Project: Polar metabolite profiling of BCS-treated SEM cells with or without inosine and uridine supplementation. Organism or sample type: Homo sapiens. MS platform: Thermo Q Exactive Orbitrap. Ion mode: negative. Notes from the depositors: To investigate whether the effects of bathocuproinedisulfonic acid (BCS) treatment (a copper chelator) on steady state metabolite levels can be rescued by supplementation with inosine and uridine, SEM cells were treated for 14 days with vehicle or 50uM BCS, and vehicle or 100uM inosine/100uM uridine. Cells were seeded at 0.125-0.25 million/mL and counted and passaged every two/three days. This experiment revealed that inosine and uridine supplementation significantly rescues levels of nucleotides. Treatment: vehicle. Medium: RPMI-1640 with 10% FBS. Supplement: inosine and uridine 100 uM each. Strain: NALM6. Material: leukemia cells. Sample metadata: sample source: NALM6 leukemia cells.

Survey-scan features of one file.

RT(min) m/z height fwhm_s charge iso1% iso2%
10.38 188.983 2.5e5 16 - - -
10.38 467.046 2.3e5 16 - - -
10.38 396.970 1.9e5 21 - - -
10.38 169.015 1.9e5 14 - - -
10.38 317.015 1.2e5 19 - - -
10.38 96.009 1.1e5 87 - - -
10.38 182.060 1.0e5 12 - - -
10.40 372.004 3.5e5 17 - - -
10.40 164.029 2.1e5 17 - - -
10.40 362.052 1.3e5 23 - - -
10.42 259.022 6.2e5 10 - - -
10.42 365.043 2.3e5 22 - - -
10.42 399.042 1.7e5 34 - - -
10.42 461.057 1.6e5 19 - - -
10.42 407.083 1.4e5 26 - - -
10.42 367.988 1.3e5 3 - - -
10.42 465.088 1.1e5 32 - - -
10.42 199.171 1.1e5 23 - - -
10.42 227.202 1.1e5 79 - - -
10.42 156.031 8.9e4 46 - - -
10.42 90.028 8.6e4 20 - - -
10.44 281.051 1.8e5 30 - - -
10.44 342.076 1.6e5 18 - - -
10.44 261.062 1.2e5 11 - - -
10.44 351.026 9.1e4 7 - - -
10.44 93.035 8.8e4 26 - - -
10.44 119.036 8.4e4 26 - - -
10.44 210.042 8.1e4 10 - - -
10.44 143.073 8.1e4 6 - - -
10.46 168.985 5.1e5 114 - - -
10.46 426.031 2.9e5 21 - - -
10.46 201.041 8.9e4 28 - - -
10.46 172.987 8.5e4 14 - - -
10.48 81.046 1.3e5 47 - - -
10.48 197.997 1.0e5 11 - - -
10.48 340.204 8.0e4 16 - - -
10.48 382.040 6.8e4 14 - - -
10.48 161.037 6.0e4 6 - - -
10.50 341.073 1.2e6 15 - - -
10.50 275.041 2.9e5 28 - - -
10.50 221.031 1.2e5 9 - - -
10.50 205.036 1.2e5 19 - - -
10.50 121.042 9.0e4 52 - - -
10.50 238.008 6.6e4 15 - - -
10.52 263.041 2.3e5 27 - - -
10.52 357.970 2.2e5 16 - - -
10.52 353.008 2.0e5 13 - - -
10.52 185.010 1.7e5 19 - - -
10.52 237.125 9.7e4 8 - - -
10.52 136.005 9.6e4 25 - - -
10.52 134.026 9.4e4 32 - - -
10.52 505.084 8.4e4 7 - - -
10.52 194.998 7.7e4 20 - - -
10.54 367.052 2.7e5 41 - - -
10.54 295.885 2.0e5 23 - - -
10.54 557.081 1.7e5 16 - - -
10.54 177.041 1.3e5 44 - - -
10.54 335.061 9.2e4 32 - - -
10.54 164.036 6.6e4 15 - - -
10.56 539.069 2.6e5 19 - - -
10.56 299.041 1.2e5 13 - - -
10.56 206.031 1.0e5 19 - - -
10.56 115.078 9.1e4 25 - - -
10.58 491.048 1.1e5 23 - - -
10.58 130.089 1.1e5 20 - - -
10.58 129.057 1.0e5 30 - - -
10.58 162.021 9.5e4 15 - - -
10.58 102.020 9.3e4 9 - - -
10.58 153.994 6.2e4 6 - - -
10.60 127.005 1.3e6 19 - - -
10.60 76.970 4.1e5 28 - - -
10.60 72.993 3.1e5 26 - - -
10.60 291.016 2.2e5 16 - - -
10.60 365.975 1.0e5 22 - - -
10.60 130.016 9.9e4 40 - - -
10.60 295.031 8.6e4 18 - - -
10.60 171.104 8.3e4 29 - - -
10.60 82.961 7.3e4 11 - - -
10.60 229.959 6.3e4 14 - - -
10.60 94.030 4.8e4 7 - - -
10.62 184.987 9.1e5 20 - - -
10.62 154.976 2.0e5 15 - - -
10.62 246.990 1.2e5 9 - - -
10.62 231.051 9.4e4 25 - - -
10.62 230.000 8.4e4 20 - - -
10.64 334.010 1.8e6 15 - - -
10.64 235.046 6.0e5 18 - - -
10.64 451.073 2.5e5 23 - - -
10.64 368.977 2.1e5 12 - - -
10.64 402.011 1.8e5 23 - - -
10.64 148.995 1.2e5 39 - - -
10.64 262.025 1.0e5 11 - - -
10.64 168.031 9.3e4 72 - - -
10.64 488.049 7.0e4 8 - - -
10.64 189.041 5.9e4 16 - - -
10.66 261.948 4.1e5 20 - - -
10.66 149.010 3.1e5 14 - - -
10.66 134.991 2.6e5 12 - - -
10.66 423.255 1.8e5 11 - - -
10.66 303.016 1.2e5 13 - - -
10.66 99.020 1.0e5 71 - - -
10.66 400.994 9.1e4 12 - - -
10.66 145.052 8.4e4 18 - - -
10.68 71.014 3.2e5 8 - - -
10.68 263.022 3.0e5 18 - - -
10.68 319.012 2.5e5 15 - - -
10.68 131.036 1.7e5 31 - - -
10.68 242.013 1.2e5 55 - - -
10.68 144.032 1.2e5 20 - - -
10.68 111.021 9.0e4 27 - - -
10.68 445.004 8.1e4 19 - - -
10.68 460.003 7.5e4 7 - - -
10.70 397.964 2.8e5 47 - - -
10.70 667.024 2.1e5 22 - - -
10.70 421.042 1.4e5 33 - - -
10.70 84.009 1.2e5 68 - - -
10.70 474.975 9.3e4 13 - - -
10.71 213.041 1.5e5 19 - - -
10.71 152.037 1.4e5 76 - - -
10.71 135.044 1.2e5 33 - - -
10.71 135.048 9.8e4 9 - - -
10.71 326.964 9.2e4 26 - - -
10.71 351.023 8.6e4 8 - - -
10.73 136.037 1.3e5 11 - - -
10.73 281.051 9.5e4 11 - - -
10.75 135.026 5.9e5 18 - - -
10.75 112.989 4.5e5 6 - - -
10.75 197.003 1.3e5 69 - - -
10.75 156.014 1.0e5 60 - - -
10.75 306.940 8.3e4 26 - - -
10.75 580.956 7.9e4 21 - - -
10.77 265.056 4.2e5 15 - - -
10.77 239.004 2.9e5 41 - - -
10.77 541.085 2.3e5 26 - - -
10.77 297.883 1.6e5 18 - - -
10.77 603.991 1.1e5 19 - - -
10.77 170.995 9.9e4 27 - - -
10.77 171.140 8.9e4 47 - - -
10.77 136.995 8.7e4 9 - - -
10.77 143.073 7.5e4 16 - - -
10.77 517.996 7.5e4 18 - - -
10.77 85.004 7.0e4 23 - - -
10.77 124.042 6.4e4 9 - - -
10.77 159.068 5.2e4 13 - - -
10.77 95.014 5.2e4 11 - - -
10.79 334.046 1.3e6 21 - - -
10.79 477.069 2.0e5 26 - - -
10.79 525.053 1.8e5 20 - - -
10.79 343.031 1.8e5 15 - - -
10.79 449.038 1.3e5 29 - - -
10.79 201.005 1.2e5 22 - - -
10.79 197.997 1.2e5 14 - - -
10.79 403.031 1.0e5 15 - - -
10.79 259.977 1.0e5 49 - - -
10.79 546.987 9.8e4 16 - - -
10.79 387.015 9.1e4 13 - - -
10.79 188.021 9.0e4 33 - - -
10.79 294.179 8.9e4 34 - - -
10.79 496.047 8.0e4 9 - - -
10.79 395.064 6.6e4 21 - - -
10.79 274.003 5.9e4 11 - - -
10.81 133.016 1.4e6 13 - - -
10.81 522.078 1.2e5 18 - - -
10.81 689.007 9.2e4 12 - - -
10.81 154.001 6.9e4 27 - - -
10.81 219.176 5.4e4 12 - - -
10.83 261.966 6.8e5 18 - - -
10.83 112.989 4.7e5 39 - - -
10.83 365.035 3.6e5 18 - - -
10.83 285.025 3.1e5 19 - - -
10.83 523.074 2.9e5 59 1 19 -
10.83 404.028 2.3e5 22 - - -
10.83 409.032 9.1e4 9 - - -
10.83 305.986 8.4e4 12 - - -
10.83 181.027 8.1e4 29 - - -
10.83 395.083 7.9e4 20 - - -
10.83 136.966 7.3e4 20 - - -
10.83 269.040 6.7e4 15 - - -
10.83 441.069 6.1e4 11 - - -
10.85 87.009 9.8e5 26 - - -
10.85 96.960 7.0e5 18 - - -
10.85 578.960 5.2e5 24 - - -
10.85 148.035 2.1e5 27 - - -
10.85 421.007 2.1e5 19 - - -
10.85 395.027 1.7e5 27 - - -
10.85 305.051 1.7e5 21 - - -
10.85 197.978 1.5e5 35 - - -
10.85 313.020 1.4e5 13 - - -
10.85 212.998 1.1e5 59 - - -
10.85 295.067 1.1e5 42 - - -
10.85 241.036 9.6e4 15 - - -
10.85 165.033 8.7e4 15 - - -
10.85 205.036 8.1e4 12 - - -
10.85 336.327 7.6e4 12 - - -
10.85 249.062 7.4e4 19 - - -
10.85 227.021 6.9e4 6 - - -
10.85 101.061 6.0e4 7 - - -
10.85 171.067 5.8e4 11 - - -
10.85 146.026 5.3e4 9 - - -
10.87 483.043 1.0e6 13 1 16 -
